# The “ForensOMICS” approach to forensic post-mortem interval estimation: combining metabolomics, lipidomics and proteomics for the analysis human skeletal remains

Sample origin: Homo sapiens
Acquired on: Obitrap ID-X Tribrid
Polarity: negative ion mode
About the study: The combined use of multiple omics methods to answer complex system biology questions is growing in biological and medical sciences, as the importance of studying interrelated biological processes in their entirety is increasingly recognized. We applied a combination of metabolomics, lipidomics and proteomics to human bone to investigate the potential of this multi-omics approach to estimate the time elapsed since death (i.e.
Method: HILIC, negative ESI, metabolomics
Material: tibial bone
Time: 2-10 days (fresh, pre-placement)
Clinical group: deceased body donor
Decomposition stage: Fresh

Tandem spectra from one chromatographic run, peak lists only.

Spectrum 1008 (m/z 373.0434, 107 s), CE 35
very strong, over 70%: 327.2021 | strong, 30 to 70%: 297.1549, 327.1661, 327.2384, 357.0127 | medium, 10 to 30%: 127.0505, 151.0870, 225.0061, 299.2075, 309.1917

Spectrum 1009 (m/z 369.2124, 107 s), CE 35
very strong, over 70%: 311.1674 | strong, 30 to 70%: 323.2084 | medium, 10 to 30%: 106.9732, 123.0651, 157.0972, 161.0977, 177.1970, 302.1232, 333.1848

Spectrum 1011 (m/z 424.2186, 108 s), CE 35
very strong, over 70%: 279.1606, 359.9921, 378.2142 | strong, 30 to 70%: 72.0289, 157.8741, 161.8053, 280.7471, 285.9728, 378.0031

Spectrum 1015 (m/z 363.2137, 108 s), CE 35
very strong, over 70%: 295.2263, 299.0248 | strong, 30 to 70%: 225.0066, 363.2132 | medium, 10 to 30%: 158.9777, 195.1380, 277.2161, 282.9933, 301.2159, 317.2082

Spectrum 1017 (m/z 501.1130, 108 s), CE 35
very strong, over 70%: 297.1515 | medium, 10 to 30%: 365.1384, 455.2995 | weak, up to 10%: 100.9331, 112.9851, 158.9747, 395.2285, 423.2580, 441.9002, 455.2617

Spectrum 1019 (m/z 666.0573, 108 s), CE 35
very strong, over 70%: 666.0575 | weak, up to 10%: 184.0393, 297.1513, 311.1669, 325.1824, 358.9984, 515.0446, 620.0639, 636.0597, 652.0548

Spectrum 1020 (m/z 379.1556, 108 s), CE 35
very strong, over 70%: 311.1671 | weak, up to 10%: 146.9602, 174.9551, 183.0110

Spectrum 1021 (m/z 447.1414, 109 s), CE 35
very strong, over 70%: 311.1670 | medium, 10 to 30%: 174.9551, 379.1543 | weak, up to 10%: 112.9849, 146.9606, 183.0110, 225.0067, 242.9420

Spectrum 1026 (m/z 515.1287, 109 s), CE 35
very strong, over 70%: 311.1671 | medium, 10 to 30%: 174.9551, 379.1543 | weak, up to 10%: 112.9849, 158.9744, 242.9420, 310.9297, 311.1462, 311.1882, 469.2766

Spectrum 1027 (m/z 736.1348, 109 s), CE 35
very strong, over 70%: 736.1347 | medium, 10 to 30%: 706.0881 | weak, up to 10%: 218.0866, 273.9020, 277.1835, 311.1665, 312.1701, 354.7671, 441.7447, 492.0437

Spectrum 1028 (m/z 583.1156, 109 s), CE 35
very strong, over 70%: 311.1671 | strong, 30 to 70%: 379.1543 | medium, 10 to 30%: 174.9551 | weak, up to 10%: 112.9848, 242.9422, 265.1465, 310.9301, 312.1699, 325.1820, 523.3235

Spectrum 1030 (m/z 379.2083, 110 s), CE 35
very strong, over 70%: 311.1670 | weak, up to 10%: 146.9603, 174.9550, 183.0110

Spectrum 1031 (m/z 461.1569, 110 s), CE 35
very strong, over 70%: 325.1826 | weak, up to 10%: 112.9848, 393.1700

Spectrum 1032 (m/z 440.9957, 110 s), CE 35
very strong, over 70%: 112.9849, 311.1674 | strong, 30 to 70%: 68.9952, 96.9596, 395.2414, 395.2647 | medium, 10 to 30%: 251.8177, 304.9115, 363.2016, 393.9539

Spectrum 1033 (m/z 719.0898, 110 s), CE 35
very strong, over 70%: 311.1691 | strong, 30 to 70%: 379.1572 | medium, 10 to 30%: 112.9858, 174.9565, 325.1839, 515.1326 | weak, up to 10%: 242.9428, 248.9601, 265.1484, 446.9086

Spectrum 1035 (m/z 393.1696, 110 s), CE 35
very strong, over 70%: 325.1825 | weak, up to 10%: 183.0109

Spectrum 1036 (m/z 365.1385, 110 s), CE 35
very strong, over 70%: 297.1513 | weak, up to 10%: 183.0111, 297.2415, 319.2258

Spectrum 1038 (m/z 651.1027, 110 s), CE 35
very strong, over 70%: 311.1671 | strong, 30 to 70%: 379.1544 | medium, 10 to 30%: 112.9849, 174.9551, 242.9419, 325.1824 | weak, up to 10%: 265.1458, 277.1823, 310.9295, 378.9176

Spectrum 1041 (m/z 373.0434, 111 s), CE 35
very strong, over 70%: 357.0122 | strong, 30 to 70%: 225.0063, 327.2027, 327.2383 | medium, 10 to 30%: 105.9666, 208.9755, 297.1557, 327.1673, 358.9926, 373.0427

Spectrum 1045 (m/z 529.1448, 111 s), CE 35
very strong, over 70%: 325.1826 | medium, 10 to 30%: 393.1695 | weak, up to 10%: 100.9329, 112.9850, 115.9201, 158.9745, 291.1999, 311.1665, 483.2916, 483.3298

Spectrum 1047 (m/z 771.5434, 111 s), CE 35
very strong, over 70%: 325.1824 | medium, 10 to 30%: 112.9851, 180.9721, 295.2258, 311.1671, 380.0607, 630.2613 | weak, up to 10%: 271.9904, 356.1707, 455.1145

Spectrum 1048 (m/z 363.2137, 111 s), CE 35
very strong, over 70%: 295.2263 | strong, 30 to 70%: 277.2159, 299.0249, 317.2082 | medium, 10 to 30%: 158.9774, 195.1376, 225.0064, 363.2133 | weak, up to 10%: 226.9647, 282.9944

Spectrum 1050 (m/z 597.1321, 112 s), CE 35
very strong, over 70%: 325.1827 | medium, 10 to 30%: 311.1673, 393.1699 | weak, up to 10%: 112.9850, 265.1464, 277.1828, 279.1626, 326.1851, 527.8272, 529.3031

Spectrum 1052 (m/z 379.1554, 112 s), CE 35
very strong, over 70%: 311.1671 | medium, 10 to 30%: 174.9550 | weak, up to 10%: 146.9603, 183.0110

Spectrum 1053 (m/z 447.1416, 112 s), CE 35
very strong, over 70%: 311.1672 | medium, 10 to 30%: 174.9551, 225.0063, 379.1542 | weak, up to 10%: 112.9849, 146.9603, 208.9751, 242.9422, 315.1923, 341.1805

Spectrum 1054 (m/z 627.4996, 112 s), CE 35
very strong, over 70%: 295.2264, 311.1667 | medium, 10 to 30%: 100.9330, 112.9850, 257.9209, 277.2160, 291.1987, 293.1778, 297.1513, 325.1826

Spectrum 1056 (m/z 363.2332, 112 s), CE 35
very strong, over 70%: 295.2262 | strong, 30 to 70%: 277.2158, 299.0248 | medium, 10 to 30%: 158.9777, 195.1379, 225.0066, 282.9938, 317.2083 | weak, up to 10%: 171.1014, 257.2264

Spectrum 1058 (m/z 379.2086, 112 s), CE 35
very strong, over 70%: 311.1671 | medium, 10 to 30%: 174.9551 | weak, up to 10%: 146.9604, 183.0110, 242.9420, 315.1928

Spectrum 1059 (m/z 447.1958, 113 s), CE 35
very strong, over 70%: 311.1670 | medium, 10 to 30%: 174.9550, 225.0064, 242.9421, 379.1542 | weak, up to 10%: 112.9849, 146.9604, 311.1886, 315.1921, 379.2078

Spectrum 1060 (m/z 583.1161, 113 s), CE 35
very strong, over 70%: 311.1671 | strong, 30 to 70%: 174.9552, 379.1544 | medium, 10 to 30%: 242.9420, 325.1824 | weak, up to 10%: 112.9850, 310.9302, 326.1872, 378.9154, 523.3198

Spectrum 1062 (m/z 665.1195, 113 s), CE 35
very strong, over 70%: 325.1829 | medium, 10 to 30%: 393.1698 | weak, up to 10%: 105.9179, 112.9851, 269.8388, 291.1972, 375.0432, 471.3804, 577.7133, 579.2751

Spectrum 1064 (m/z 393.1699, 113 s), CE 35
very strong, over 70%: 325.1826 | weak, up to 10%: 183.0110

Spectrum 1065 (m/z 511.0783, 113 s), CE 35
very strong, over 70%: 225.0065 | strong, 30 to 70%: 325.1826, 333.0721, 465.1683 | medium, 10 to 30%: 102.9562, 223.0273, 299.0247, 315.0603, 326.1866, 357.0118

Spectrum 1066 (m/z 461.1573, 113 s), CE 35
very strong, over 70%: 325.1826 | medium, 10 to 30%: 393.1704 | weak, up to 10%: 325.2052

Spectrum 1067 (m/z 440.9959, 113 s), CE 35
very strong, over 70%: 112.9849, 395.2418 | strong, 30 to 70%: 68.9952, 96.9595, 311.1663 | medium, 10 to 30%: 162.7938, 174.9558, 214.7710, 292.2669, 395.2668

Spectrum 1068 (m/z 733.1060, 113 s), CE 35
very strong, over 70%: 325.1825 | medium, 10 to 30%: 112.9850, 393.1697, 461.1573 | weak, up to 10%: 138.0625, 198.7999, 351.2242, 529.1432, 582.0201, 614.6938

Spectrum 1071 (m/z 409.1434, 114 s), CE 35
very strong, over 70%: 325.1830 | medium, 10 to 30%: 311.1679 | weak, up to 10%: 92.9832, 96.9594, 146.8361, 154.8293, 176.8268, 404.8815

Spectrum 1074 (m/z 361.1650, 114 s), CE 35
very strong, over 70%: 293.1778 | medium, 10 to 30%: 61.9879, 96.9594, 223.0271, 225.0064, 293.2103, 297.0457, 315.2530 | weak, up to 10%: 315.1927, 349.9825

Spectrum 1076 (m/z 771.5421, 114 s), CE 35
very strong, over 70%: 325.1826 | weak, up to 10%: 110.9463, 112.0717, 112.9851, 154.0535, 502.5504, 533.0595, 549.9279, 589.9406

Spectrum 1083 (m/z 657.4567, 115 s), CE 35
very strong, over 70%: 325.1826 | weak, up to 10%: 112.9849, 183.0113, 248.9591, 316.9460, 339.1994

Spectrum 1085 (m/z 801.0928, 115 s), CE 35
very strong, over 70%: 325.1823 | strong, 30 to 70%: 393.1703 | medium, 10 to 30%: 276.2863, 460.2148, 523.2513, 671.2906, 728.7922, 797.5076 | weak, up to 10%: 171.1110, 174.1755

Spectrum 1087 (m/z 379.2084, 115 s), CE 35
very strong, over 70%: 311.1669 | strong, 30 to 70%: 174.9550 | medium, 10 to 30%: 146.9602 | weak, up to 10%: 183.0113, 184.0192, 223.1327, 242.9420, 293.2108, 295.2265, 315.1924

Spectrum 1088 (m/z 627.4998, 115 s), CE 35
very strong, over 70%: 295.2263 | strong, 30 to 70%: 325.1827 | medium, 10 to 30%: 100.9330, 277.2156, 293.1783, 339.1980 | weak, up to 10%: 141.9428, 229.2382, 293.2101, 612.2413

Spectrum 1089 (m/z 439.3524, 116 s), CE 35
very strong, over 70%: 196.1663, 210.9999, 295.1716, 306.9674, 325.1817, 352.0164, 352.7088, 386.0559

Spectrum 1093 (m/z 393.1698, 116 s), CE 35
very strong, over 70%: 325.1826 | weak, up to 10%: 183.0110

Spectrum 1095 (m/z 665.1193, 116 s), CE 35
very strong, over 70%: 325.1826 | strong, 30 to 70%: 393.1700 | weak, up to 10%: 112.9851, 173.9867, 261.1423, 336.1996, 339.1977, 518.1486, 529.0834, 579.9583

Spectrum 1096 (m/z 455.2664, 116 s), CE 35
very strong, over 70%: 455.2662 | strong, 30 to 70%: 325.1826, 391.2323, 409.2425 | medium, 10 to 30%: 112.9848, 387.2136 | weak, up to 10%: 96.9596, 170.0831

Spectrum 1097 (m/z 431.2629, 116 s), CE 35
very strong, over 70%: 112.9849, 293.2111, 295.2261, 363.2136 | strong, 30 to 70%: 277.2158 | medium, 10 to 30%: 132.8519, 151.1577, 167.2096, 317.2088, 355.8954

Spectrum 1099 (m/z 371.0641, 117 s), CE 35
very strong, over 70%: 305.2141 | strong, 30 to 70%: 357.0124 | medium, 10 to 30%: 79.9568, 225.0063 | weak, up to 10%: 81.9271, 126.9505, 225.0241, 259.0098

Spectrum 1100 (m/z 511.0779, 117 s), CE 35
very strong, over 70%: 225.0066 | strong, 30 to 70%: 357.0123 | medium, 10 to 30%: 102.9562, 223.0271, 243.0174, 325.1833, 326.1863, 333.0719, 373.0440, 465.1680

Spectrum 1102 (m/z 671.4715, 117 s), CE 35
very strong, over 70%: 339.1984 | medium, 10 to 30%: 325.1828 | weak, up to 10%: 107.0377, 133.1688, 186.9282, 295.2265, 477.0437, 535.1008, 595.5364, 639.7925

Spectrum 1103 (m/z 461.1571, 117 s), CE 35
very strong, over 70%: 325.1826 | medium, 10 to 30%: 393.1699 | weak, up to 10%: 325.1600

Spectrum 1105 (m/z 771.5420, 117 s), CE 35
very strong, over 70%: 325.1826 | medium, 10 to 30%: 305.2145 | weak, up to 10%: 142.9993, 143.9513, 170.8744, 216.0307, 220.0418, 252.1701, 289.1383, 667.3707

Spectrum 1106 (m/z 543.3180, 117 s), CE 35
very strong, over 70%: 339.1983 | strong, 30 to 70%: 543.3190 | medium, 10 to 30%: 407.1855 | weak, up to 10%: 90.9050, 98.8666, 122.9373, 145.8668, 322.9020, 539.0706

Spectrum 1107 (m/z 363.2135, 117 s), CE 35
very strong, over 70%: 319.2261 | strong, 30 to 70%: 297.2418 | medium, 10 to 30%: 257.2263, 286.7376, 301.2153 | weak, up to 10%: 134.8815, 138.1743, 228.7379

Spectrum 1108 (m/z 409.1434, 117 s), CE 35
very strong, over 70%: 325.1827 | medium, 10 to 30%: 72.9711, 86.0692, 95.8570, 210.8929, 286.2622, 341.1920, 361.2992

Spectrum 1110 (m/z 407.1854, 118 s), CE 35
very strong, over 70%: 339.1982 | weak, up to 10%: 183.0110

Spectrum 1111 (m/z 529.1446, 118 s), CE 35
very strong, over 70%: 325.1826 | medium, 10 to 30%: 393.1700 | weak, up to 10%: 277.9171, 356.2251, 402.7450

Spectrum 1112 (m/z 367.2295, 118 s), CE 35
very strong, over 70%: 367.2299 | medium, 10 to 30%: 96.9595, 253.0892, 321.2411 | weak, up to 10%: 82.0863, 105.8937, 133.9681, 239.0726, 315.0226, 339.0488

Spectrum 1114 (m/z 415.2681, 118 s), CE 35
very strong, over 70%: 369.2857 | strong, 30 to 70%: 89.9968, 105.9117, 154.0614, 172.0303, 211.2059, 228.0796

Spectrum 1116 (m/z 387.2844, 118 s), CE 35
very strong, over 70%: 319.2264 | strong, 30 to 70%: 102.0554 | medium, 10 to 30%: 134.1405, 204.0628, 228.9607, 269.8274

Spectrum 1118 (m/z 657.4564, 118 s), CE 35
very strong, over 70%: 325.1828 | medium, 10 to 30%: 339.1982 | weak, up to 10%: 78.8900, 112.9852, 179.8871, 183.0116, 248.9589, 262.7674, 316.9450, 346.9765

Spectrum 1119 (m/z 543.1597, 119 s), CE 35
very strong, over 70%: 339.1983 | medium, 10 to 30%: 407.1855 | weak, up to 10%: 76.0330, 79.8937, 96.9595, 126.0428, 163.8496, 416.9795

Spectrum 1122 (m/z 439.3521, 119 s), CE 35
very strong, over 70%: 93.9256, 103.0189, 162.9589, 235.9138, 303.9578, 367.6919, 393.1279, 421.7388, 437.0171

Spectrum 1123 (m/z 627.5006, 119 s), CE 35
very strong, over 70%: 295.2264, 339.1981 | medium, 10 to 30%: 104.9394, 224.8507, 232.9578, 275.1674, 407.1871, 576.3669 | weak, up to 10%: 100.0853

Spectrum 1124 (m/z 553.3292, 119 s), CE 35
very strong, over 70%: 100.9330, 158.9746 | strong, 30 to 70%: 115.9200 | medium, 10 to 30%: 219.8669, 284.9737, 337.3530, 510.3096, 527.1958 | weak, up to 10%: 191.1848, 204.1009

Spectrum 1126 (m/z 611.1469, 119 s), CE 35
very strong, over 70%: 339.1983 | strong, 30 to 70%: 407.1855 | weak, up to 10%: 79.0061, 138.1635, 142.0908, 158.9742, 195.1290, 212.2060, 305.1606, 565.3777

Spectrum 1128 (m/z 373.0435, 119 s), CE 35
very strong, over 70%: 305.2142 | strong, 30 to 70%: 357.0119 | medium, 10 to 30%: 79.9569, 225.0060, 373.0439 | weak, up to 10%: 105.9245, 175.0990, 229.7428, 316.0208, 358.9907

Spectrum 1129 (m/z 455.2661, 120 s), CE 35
very strong, over 70%: 391.2325, 455.2669 | strong, 30 to 70%: 409.2428 | medium, 10 to 30%: 96.9593, 112.9851, 325.1833, 387.2141 | weak, up to 10%: 92.0688, 231.2899, 363.9957

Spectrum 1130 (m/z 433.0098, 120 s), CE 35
very strong, over 70%: 284.9728, 297.2417 | strong, 30 to 70%: 112.9852, 156.0035, 180.9448, 212.9020, 257.0685, 365.2317, 379.1506

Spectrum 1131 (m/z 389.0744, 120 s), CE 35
very strong, over 70%: 149.0087, 165.0401, 223.0278, 297.0457 | strong, 30 to 70%: 215.7570, 222.0153, 305.2143, 314.0974, 371.0642

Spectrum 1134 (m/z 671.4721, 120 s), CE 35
very strong, over 70%: 339.1983 | weak, up to 10%: 183.0118

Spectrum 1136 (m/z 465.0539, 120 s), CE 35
very strong, over 70%: 339.1983, 358.9919, 401.0384 | strong, 30 to 70%: 223.0269, 284.9731, 342.9603, 377.0021, 397.1553 | medium, 10 to 30%: 242.9660, 323.9532

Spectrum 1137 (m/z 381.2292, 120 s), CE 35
very strong, over 70%: 381.2302 | medium, 10 to 30%: 96.9595 | weak, up to 10%: 94.0871, 99.9621, 307.1882, 317.2088, 319.9336

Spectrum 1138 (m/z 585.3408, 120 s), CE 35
very strong, over 70%: 223.0273, 225.0066, 299.0249 | strong, 30 to 70%: 357.0123, 373.0434 | medium, 10 to 30%: 91.0215, 239.0587, 282.9938, 585.3438 | weak, up to 10%: 409.2215

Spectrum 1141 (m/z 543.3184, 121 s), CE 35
very strong, over 70%: 339.1982 | medium, 10 to 30%: 407.1852, 543.3189 | weak, up to 10%: 219.9335

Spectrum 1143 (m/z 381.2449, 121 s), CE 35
very strong, over 70%: 96.9594 | medium, 10 to 30%: 79.9568, 122.9752 | weak, up to 10%: 120.0683, 141.9607, 171.9481, 194.0087, 228.0317

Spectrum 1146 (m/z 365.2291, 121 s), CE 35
very strong, over 70%: 297.2421, 319.2263 | strong, 30 to 70%: 301.2156, 365.2300 | medium, 10 to 30%: 105.9576, 144.9516, 155.1485, 169.9893, 267.8180, 361.9312

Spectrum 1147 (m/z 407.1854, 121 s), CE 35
very strong, over 70%: 339.1982 | weak, up to 10%: 183.0110

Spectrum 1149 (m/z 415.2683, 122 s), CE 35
very strong, over 70%: 186.8083, 246.3079, 312.7279, 344.2091, 347.2566, 376.3614

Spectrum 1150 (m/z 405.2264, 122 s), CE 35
very strong, over 70%: 331.2659 | medium, 10 to 30%: 313.2556 | weak, up to 10%: 67.0534, 225.0061, 292.7142, 337.2030, 358.2441

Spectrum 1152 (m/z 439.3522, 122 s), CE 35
very strong, over 70%: 82.8831, 91.0406, 196.8080, 278.1877, 288.3060, 305.2876

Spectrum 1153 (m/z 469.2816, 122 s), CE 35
very strong, over 70%: 469.2825 | strong, 30 to 70%: 112.9848, 339.1988 | medium, 10 to 30%: 96.9596, 333.0720, 423.1216 | weak, up to 10%: 77.9290, 163.1656, 248.9592, 422.1195

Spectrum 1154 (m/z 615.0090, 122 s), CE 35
very strong, over 70%: 104.9987

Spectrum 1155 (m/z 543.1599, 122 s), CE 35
very strong, over 70%: 339.1984 | medium, 10 to 30%: 407.1852 | weak, up to 10%: 82.9442, 160.9539, 186.9284, 217.0714, 234.9171, 254.9158, 339.2205, 496.7819

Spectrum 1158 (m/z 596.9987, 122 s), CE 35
very strong, over 70%: 104.9987, 281.2474 | strong, 30 to 70%: 241.0101, 282.9944, 325.1830, 427.9891 | medium, 10 to 30%: 297.2430, 349.4216, 494.3319, 561.5052

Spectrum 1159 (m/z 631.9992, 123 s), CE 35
very strong, over 70%: 299.2578 | strong, 30 to 70%: 105.0416, 119.8486, 179.1687, 181.0086, 213.7924, 215.8896, 322.0209, 339.1987, 453.2281

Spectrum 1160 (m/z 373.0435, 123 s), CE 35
very strong, over 70%: 305.2140 | medium, 10 to 30%: 79.9569, 174.9551, 225.0064, 304.9129, 357.0129

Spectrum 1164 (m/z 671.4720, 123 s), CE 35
very strong, over 70%: 339.1983 | weak, up to 10%: 114.9017, 183.0110, 254.9122, 305.8507, 552.3773

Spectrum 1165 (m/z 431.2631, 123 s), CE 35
very strong, over 70%: 282.9938, 293.2109 | strong, 30 to 70%: 73.1009, 75.0347, 75.9451, 252.8936, 306.6828

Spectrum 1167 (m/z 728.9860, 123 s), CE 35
very strong, over 70%: 100.9337, 158.9757 | strong, 30 to 70%: 115.9206 | medium, 10 to 30%: 105.9106, 112.9855, 225.0806, 320.8422, 451.8746, 634.2900

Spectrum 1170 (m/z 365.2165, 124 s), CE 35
very strong, over 70%: 297.2419 | strong, 30 to 70%: 319.2273 | medium, 10 to 30%: 62.9732, 70.1000, 80.9561, 105.9333, 105.9557, 115.0520, 330.1227

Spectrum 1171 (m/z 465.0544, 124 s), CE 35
very strong, over 70%: 358.9920 | strong, 30 to 70%: 223.0275, 225.0241, 260.8708, 327.0200, 339.1991, 342.9595, 377.0021, 401.0372 | medium, 10 to 30%: 397.1576

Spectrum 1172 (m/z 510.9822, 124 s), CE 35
very strong, over 70%: 333.0725 | strong, 30 to 70%: 102.9563, 225.0245, 315.0613, 465.1692 | medium, 10 to 30%: 112.9851, 165.9590, 223.0276, 238.9302, 335.9834

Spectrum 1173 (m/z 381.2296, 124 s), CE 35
very strong, over 70%: 381.2291 | medium, 10 to 30%: 96.9595 | weak, up to 10%: 105.9527, 215.1248, 215.7688, 230.0757, 253.0896, 261.7838, 281.1207, 295.2038

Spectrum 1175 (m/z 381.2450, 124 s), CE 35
very strong, over 70%: 381.2477 | strong, 30 to 70%: 96.9595 | weak, up to 10%: 79.9570, 105.9683, 108.0383, 247.2856, 253.0896, 295.2260, 367.0881

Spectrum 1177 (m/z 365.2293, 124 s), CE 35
very strong, over 70%: 173.4035 | strong, 30 to 70%: 297.2422 | medium, 10 to 30%: 70.1571, 113.3803, 120.3234, 130.8174, 173.4124, 208.6600, 222.4783, 319.2274

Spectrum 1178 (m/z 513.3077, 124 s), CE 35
very strong, over 70%: 513.3086 | medium, 10 to 30%: 96.9596 | weak, up to 10%: 105.9131, 119.0512, 274.3426, 386.3760

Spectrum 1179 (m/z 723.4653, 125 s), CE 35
very strong, over 70%: 319.2320 | strong, 30 to 70%: 102.0628, 167.0991, 183.1577, 452.0398, 723.4702 | medium, 10 to 30%: 139.0953

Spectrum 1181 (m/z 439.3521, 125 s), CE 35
very strong, over 70%: 96.9594, 114.1383, 353.1977, 359.3792, 381.2713

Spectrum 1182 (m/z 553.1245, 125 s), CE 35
very strong, over 70%: 225.0066 | strong, 30 to 70%: 100.9331, 223.0276 | medium, 10 to 30%: 150.1012, 158.9744, 193.1408, 201.8881, 284.9712

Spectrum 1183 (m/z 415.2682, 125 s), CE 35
very strong, over 70%: 173.4058 | weak, up to 10%: 99.7188, 101.8293, 103.6115, 104.5143, 107.9168, 150.6853, 202.6393, 212.3655, 305.7275

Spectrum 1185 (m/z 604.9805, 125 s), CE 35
very strong, over 70%: 112.9850, 305.2131, 521.3130 | strong, 30 to 70%: 109.8486, 271.2265, 277.8940, 406.1382, 453.9030, 499.4164

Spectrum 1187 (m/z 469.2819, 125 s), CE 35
very strong, over 70%: 469.2824 | medium, 10 to 30%: 112.9850, 333.0714, 423.1221 | weak, up to 10%: 96.9595, 271.9482, 332.9689, 339.1982, 343.2550, 419.6984

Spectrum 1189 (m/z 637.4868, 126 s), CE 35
very strong, over 70%: 173.4080, 305.2141 | weak, up to 10%: 99.4316, 101.3094, 117.7432, 184.6426, 258.5194, 358.2809, 363.5403, 577.7683

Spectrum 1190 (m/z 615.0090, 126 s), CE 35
very strong, over 70%: 104.9987 | weak, up to 10%: 112.9848, 258.9896, 373.6979

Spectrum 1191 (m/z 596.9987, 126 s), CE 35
very strong, over 70%: 104.9987, 281.2469 | strong, 30 to 70%: 79.9082, 80.9948, 103.8728, 443.7733, 470.8474, 476.9332, 494.2604, 522.1998

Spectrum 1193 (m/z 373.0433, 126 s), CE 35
very strong, over 70%: 305.2140 | strong, 30 to 70%: 174.9554, 194.2300, 225.0068, 304.9115, 357.0130 | medium, 10 to 30%: 67.9584, 81.9321, 200.8235, 269.9668

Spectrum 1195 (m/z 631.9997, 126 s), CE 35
very strong, over 70%: 299.2573 | strong, 30 to 70%: 77.9172, 85.1152, 170.1256, 274.8196, 348.3716, 415.0532, 460.1563, 510.7757, 556.4564

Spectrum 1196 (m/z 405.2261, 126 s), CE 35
very strong, over 70%: 331.2658 | medium, 10 to 30%: 313.2553 | weak, up to 10%: 183.8434, 259.2736, 277.9319, 278.2981, 278.9915, 306.3818, 359.2623

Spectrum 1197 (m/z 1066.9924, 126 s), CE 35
very strong, over 70%: 154.9978 | strong, 30 to 70%: 594.7752, 641.8729, 891.1570, 953.5734 | medium, 10 to 30%: 111.0077, 240.8002

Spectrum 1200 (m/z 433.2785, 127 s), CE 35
very strong, over 70%: 165.0400, 297.2419 | strong, 30 to 70%: 73.0880, 198.8561, 295.2264, 311.0717, 320.1931, 365.2291, 418.0375

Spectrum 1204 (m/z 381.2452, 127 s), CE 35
very strong, over 70%: 381.2451 | medium, 10 to 30%: 83.1052, 287.0206, 360.3840 | weak, up to 10%: 73.9630, 89.1196, 115.8866, 149.8186

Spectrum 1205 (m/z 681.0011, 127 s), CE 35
very strong, over 70%: 84.9900 | strong, 30 to 70%: 170.9899 | weak, up to 10%: 88.9650, 105.8448, 110.0358, 206.0161, 243.9639

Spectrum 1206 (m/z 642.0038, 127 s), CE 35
very strong, over 70%: 463.2718 | strong, 30 to 70%: 129.9778, 148.8294, 248.0665, 405.1143, 443.4381, 575.4176, 595.3710

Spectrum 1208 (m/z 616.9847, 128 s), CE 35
very strong, over 70%: 480.2954 | strong, 30 to 70%: 84.9901, 570.3453 | medium, 10 to 30%: 81.9436, 270.2224, 291.1240, 481.2971, 571.3461 | weak, up to 10%: 134.1776, 150.0640

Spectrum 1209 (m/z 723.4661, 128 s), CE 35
very strong, over 70%: 319.2324 | strong, 30 to 70%: 105.8452, 243.2093, 373.1494, 393.8715, 436.5315, 486.9433, 518.7371, 562.5506, 602.1516

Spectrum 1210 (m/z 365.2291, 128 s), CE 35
very strong, over 70%: 297.2422 | medium, 10 to 30%: 65.9913, 175.0011, 199.9223, 202.0483, 257.1579
